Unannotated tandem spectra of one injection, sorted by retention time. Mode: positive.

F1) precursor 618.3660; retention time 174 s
167.9416:243
173.0899:194
213.1135:174
233.1571:231
242.0710:246
248.1400:214
259.0942:183
274.1563:394
290.9229:209
308.9343:271
311.9470:351
353.9516:180
380.2238:351
417.2381:234
420.2095:180
438.2470:206
455.9779:191
475.3217:332
485.2657:174
492.3106:180
519.2654:440
540.0225:249
571.7839:323
574.3687:231
586.5312:194
602.3286:269
610.3044:306
618.3643:1000

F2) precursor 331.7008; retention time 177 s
89.0552:480
133.0868:653
144.0248:653
147.0779:358
165.0533:468
171.1478:538
186.1092:358
191.1148:451
204.1215:636
205.1176:156
224.9342:457
228.1216:370
230.1290:266
243.1052:312
248.1452:694
249.9023:301
251.1273:589
264.1391:694
281.0538:295
292.1770:1000
296.1896:376
297.9383:439
309.6893:566

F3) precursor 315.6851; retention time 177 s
89.0562:323
130.0862:295
133.0721:249
133.0873:260
144.0772:396
146.0155:70
166.0923:298
177.1100:172
178.1119:270
188.1027:1000
195.0806:463
203.1396:347
207.0509:197
226.1901:232
233.0696:267
245.0453:186
259.0847:256
267.2020:112
277.0908:249
283.1683:207
287.1376:126
293.1338:175
294.1339:396
297.1730:197
306.1994:263
307.1667:232
307.3180:91
307.6786:312

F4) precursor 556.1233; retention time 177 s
143.0395:339
181.0697:249
183.0316:845
201.0441:671
205.0925:253
233.0955:253
260.0091:321
276.1724:581
297.1596:303
315.1697:249
316.1880:249
320.2086:621
327.2167:437
329.1888:271
330.9124:245
347.0814:888
361.0362:245
364.2302:953
395.9641:303
412.2122:347
455.1775:242
462.1998:256
475.2656:307
481.2659:350
507.0992:267
524.2736:339
554.2681:332
556.1279:1000

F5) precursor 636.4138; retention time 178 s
86.0998:37
87.0676:34
89.0546:34
120.0746:38
133.0847:107
134.0870:32
171.1234:41
173.0877:58
177.1059:48
187.1006:54
199.1056:41
223.1113:34
261.9392:34
267.1759:40
310.1852:36
345.1573:30
358.1574:45
403.1864:42
476.3078:38
485.2212:38
520.2386:42
526.3158:37
590.3658:32
591.3531:98
592.2212:29
592.3539:43
618.3573:31
636.4123:1000

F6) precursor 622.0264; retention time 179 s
103.0387:143
133.0812:50
147.0614:78
163.0977:93
207.1144:88
209.1228:50
227.9202:41
228.9046:41
229.1275:48
249.1454:45
251.1457:58
265.1620:43
267.9342:73
279.1492:61
290.9256:61
306.1755:51
393.9691:49
431.7252:50
517.7799:47
539.9903:88
558.0059:50
575.3476:84
589.9530:43
605.3082:60
605.3486:263
606.3288:53
615.2998:58
622.0298:1000

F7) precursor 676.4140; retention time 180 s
87.0436:126
133.0848:134
229.1241:177
235.1048:151
262.1669:163
273.1529:121
306.1968:259
350.2107:398
350.2733:114
351.2131:276
394.2392:1000
395.2414:178
410.1845:124
438.2645:637
470.1820:171
482.3083:171
483.3035:202
526.3165:173
528.3101:113
570.3312:136
588.4048:131
615.6700:153
621.8259:151
634.4117:148
637.2430:123
660.4120:128
670.3237:126
676.4047:506

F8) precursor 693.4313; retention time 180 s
89.0574:63
218.1364:141
262.1645:144
306.1884:206
308.2069:56
338.1664:74
350.2170:447
351.2224:60
394.2395:358
395.2456:114
399.1032:59
438.2690:419
439.2680:129
441.2662:56
450.0991:71
454.0921:63
482.2893:332
483.2982:82
512.1040:68
526.3145:171
528.3511:59
530.6933:84
570.3508:73
648.2983:71
676.4098:1000
676.5160:75
677.4125:278
678.4177:131

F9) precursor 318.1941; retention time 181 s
89.0585:736
89.0891:81
90.0599:60
95.0837:75
102.0671:162
124.0705:61
131.0656:62
133.0833:1000
145.0073:60
146.0898:63
151.0951:80
155.0950:159
159.0999:53
175.1001:69
177.1102:289
178.1101:43
179.1155:81
189.1591:55
193.0476:162
199.1168:142
207.1145:87
219.1277:42
221.1369:208
226.9755:68
237.0831:57
265.1316:73
299.0491:60
299.1308:60

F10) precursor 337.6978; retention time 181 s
89.0568:899
90.0609:114
119.0685:154
133.0825:1000
157.1047:145
166.0832:353
174.0642:136
175.0905:237
177.1093:342
178.1149:272
188.1054:426
189.1004:224
196.0845:184
211.1113:151
217.1046:129
218.0903:164
221.1362:125
233.0672:197
249.1173:160
265.1679:123
276.1473:171
277.0913:127
278.8905:132
285.1577:186
306.1846:123
315.1605:154
318.7095:206
329.1810:237

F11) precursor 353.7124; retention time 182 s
80.9462:516
89.0577:619
117.0930:426
123.1139:542
133.0829:562
134.0877:432
144.0979:426
160.0927:594
189.0399:484
197.0917:394
225.0180:374
228.1227:529
240.1539:329
247.1575:406
248.1430:865
277.0506:510
283.1783:342
292.1698:1000
293.1093:452
308.1913:452
309.1666:723
335.1074:374
336.1827:510
337.0345:374
337.1536:361
337.1989:445
352.1339:245
352.1749:426

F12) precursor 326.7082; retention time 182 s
89.0587:870
90.0616:148
131.0782:134
133.0850:1000
134.0890:170
135.0330:88
141.0961:40
177.1094:300
195.1118:124
199.1222:426
208.0909:42
246.9923:176
264.0867:154
273.9260:122
283.1399:136
283.2179:130
288.8980:170
289.1775:50
309.2008:158
309.2220:204
318.2090:114
325.1638:260

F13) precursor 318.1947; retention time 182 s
89.0592:1000
95.0494:203
120.0737:265
131.0690:218
131.1031:323
133.0838:803
151.0446:47
152.1049:244
156.1010:447
170.0951:276
171.0053:129
177.1075:506
178.1095:126
221.1304:427
239.0904:159
264.1696:291
283.1784:218
297.1595:135
299.8419:206
309.1920:332

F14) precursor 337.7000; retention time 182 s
89.0558:1000
107.0855:296
133.0848:893
139.0491:341
159.9299:326
166.0877:574
177.1135:81
179.1115:144
184.1234:193
216.0835:267
224.1689:226
233.0617:252
245.0885:159
259.0711:207
265.1720:493
278.0869:370
287.0439:204
298.8292:289
300.9040:230
306.1877:248
309.1978:226
315.1530:511
321.1828:281
329.1833:204
329.6873:259

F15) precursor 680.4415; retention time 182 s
89.0530:66
91.0519:84
133.0869:102
167.0909:64
175.1040:87
201.0861:63
213.1596:59
247.1097:56
248.1261:79
297.1150:78
299.1562:66
306.1259:72
324.1198:60
356.2225:61
366.8872:60
371.2203:61
398.2635:77
437.2036:56
514.2903:77
544.7100:75
563.2533:61
620.9894:56
621.8269:55
627.0233:60
635.3795:134
649.6976:63
676.2690:71
680.4412:1000

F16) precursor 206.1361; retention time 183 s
102.0482:19
111.1172:80
166.0402:88
170.1190:72
171.1189:75
183.0029:153
189.1303:68
206.1339:1000

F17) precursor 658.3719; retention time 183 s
135.0828:123
171.1073:133
209.1061:181
223.1587:176
239.1439:108
245.1535:139
247.1041:146
277.1300:110
324.1040:162
332.1812:125
340.0958:92
357.2098:102
369.1539:118
437.1736:162
456.2676:105
478.7793:100
502.2821:94
510.7572:102
530.3058:91
540.2262:104
546.2401:108
564.8047:94
569.9036:176
605.2417:136
618.9759:108
623.0046:107
656.3434:116
658.3658:1000

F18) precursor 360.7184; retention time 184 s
89.0564:1000
98.0982:181
112.0729:156
127.0702:193
133.0827:660
144.0763:328
174.0842:289
177.1071:998
189.0467:166
199.0963:208
199.1739:181
210.1159:181
218.1421:320
228.1727:156
229.0660:183
232.1235:247
264.1627:203
277.0885:169
283.1050:186
306.1929:176
307.1707:362
337.1587:213
341.2096:183
351.2003:626
359.1830:819

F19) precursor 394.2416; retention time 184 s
121.0096:291
134.0999:226
152.0372:368
160.0905:260
204.1224:291
208.9993:236
211.9972:236
212.0360:236
231.1384:324
242.1159:281
261.1225:253
268.1444:263
305.1667:307
336.1997:544
351.2099:406
352.1860:240
354.0927:250
356.1044:277
356.1942:388
370.1674:233
375.7237:804
376.0887:236
377.1136:240
380.2197:507
381.2318:257
386.7157:1000
387.2197:341
392.2009:406

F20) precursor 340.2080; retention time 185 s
89.0581:1000
89.0835:74
90.0613:89
91.0825:111
124.0815:228
131.0685:85
133.0838:757
134.0886:405
146.0878:140
153.0480:100
155.0977:198
168.1037:101
175.0901:83
177.1078:541
178.1096:125
194.9548:135
195.1203:73
199.1220:390
203.1256:85
220.0157:77
257.2471:74
259.1159:81
265.1619:160
278.8599:72
309.1880:128
320.1706:78
323.2395:82
338.1872:112

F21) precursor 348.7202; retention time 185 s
89.0587:563
90.0589:151
117.0932:162
133.0836:1000
135.0891:118
144.0745:225
156.1017:118
175.0913:132
177.1076:845
178.1104:343
181.1074:155
189.0954:93
195.1068:123
210.1164:310
221.1316:238
231.1628:134
239.1477:148
245.0028:134
265.1686:120
267.0602:120
294.1895:204
296.0365:104
307.1762:129
309.2248:201
333.1745:109
340.2039:305
340.7093:151
347.2004:102

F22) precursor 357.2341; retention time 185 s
89.0572:323
102.0641:169
133.0880:836
177.1112:716
178.1112:208
195.1199:196
207.1260:335
210.1158:201
227.1724:141
237.1140:152
238.1433:247
239.1448:166
243.1600:231
254.1399:716
265.1603:266
276.1556:240
281.2010:143
284.1634:164
293.1336:222
297.0722:150
309.1934:323
338.2008:148
340.2095:531
340.7097:1000
348.7271:176
349.2175:268
351.1980:353
353.2224:155

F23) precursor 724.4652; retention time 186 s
111.0869:118
120.0809:77
133.0847:231
177.1098:83
202.0757:67
230.1079:87
265.1401:70
326.0744:63
330.1761:52
359.2193:74
372.9162:60
375.2069:76
379.9326:82
381.8801:62
396.2429:61
398.2616:72
399.2668:79
412.9402:59
428.1620:68
530.8336:62
636.3441:75
675.8797:62
679.4064:91
681.4313:64
708.4359:74
710.3964:64
722.4027:64
724.4686:1000

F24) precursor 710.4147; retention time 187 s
103.0368:210
153.0231:76
177.1146:142
189.0471:62
209.1275:90
269.1859:63
278.1646:74
325.1868:67
327.1409:78
337.2072:87
339.2224:70
343.0467:70
353.1497:63
393.1447:87
413.2070:80
457.0511:76
508.3189:78
514.3141:61
521.1713:63
545.3124:81
574.3160:68
605.1893:89
677.2275:70
693.3823:177
694.3881:78
695.3049:66
707.8770:116
710.4149:1000

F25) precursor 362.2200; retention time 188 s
89.0578:1000
89.0927:47
90.0640:46
102.0679:60
113.0579:55
125.0744:53
133.0847:841
134.0858:108
155.0952:85
175.0908:73
176.0926:47
177.1120:556
178.1138:146
186.1165:55
193.0498:177
195.1183:123
199.1254:136
221.1393:92
239.0829:51
243.1556:61
273.0244:49
275.0899:53
307.1797:49
311.1401:48
343.1518:77
343.1742:49
353.2198:76
362.2204:100

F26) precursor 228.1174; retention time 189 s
145.1011:131
145.9287:133
185.9242:178
191.1780:143
211.1307:127
213.1072:94
228.1187:1000

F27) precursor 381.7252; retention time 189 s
86.0572:361
88.0655:400
89.0585:400
133.0845:906
146.0916:561
173.0830:583
177.1104:778
177.1310:583
199.1246:428
216.0614:472
217.1098:395
221.1456:517
232.1305:889
241.1566:467
243.1442:472
301.1965:400
304.1727:411
308.1489:350
328.1989:372
343.1882:350
357.1036:422
360.1872:395
362.2223:617
362.7213:605
363.2233:755
373.2222:656
373.7214:1000
381.7229:505

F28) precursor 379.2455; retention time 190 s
89.0575:1000
91.0720:238
103.0401:191
119.0823:164
133.0852:743
134.0876:227
140.0708:183
155.0925:271
177.1101:784
196.1133:229
204.1579:194
210.1255:257
216.1146:227
221.1406:508
235.1223:161
240.1149:188
284.1769:243
285.0904:158
323.1765:178
349.2198:238
353.2063:227
359.1801:169
360.7150:314
362.2170:882
362.3359:254
370.2005:303
373.2163:210
373.7258:227

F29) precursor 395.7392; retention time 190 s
100.0759:669
103.0651:703
132.0787:579
173.1323:645
188.0337:1000
233.0701:562
247.1199:818
253.1313:653
271.9730:479
301.0752:628
315.9240:744
315.9888:339
330.1506:859
337.0071:231
347.8740:124
353.2413:488
371.2201:669
379.2147:306
394.2190:281

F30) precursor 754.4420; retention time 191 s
89.0576:55
103.0398:134
133.0868:71
170.0737:82
225.1258:70
237.1219:53
251.1267:61
266.1449:52
307.1688:75
310.1341:66
334.1107:55
338.0587:77
396.2509:60
424.1340:50
489.9882:55
532.9520:50
594.1307:58
629.0178:54
663.5537:56
665.0509:55
702.7234:70
711.8500:51
716.3879:66
736.5974:105
737.4088:128
738.4081:78
751.1505:59
754.4444:1000

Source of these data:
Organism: Homo sapiens
MS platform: maXis
Preparation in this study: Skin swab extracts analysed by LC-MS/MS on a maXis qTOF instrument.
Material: skin swab extract
Project: skin swabs
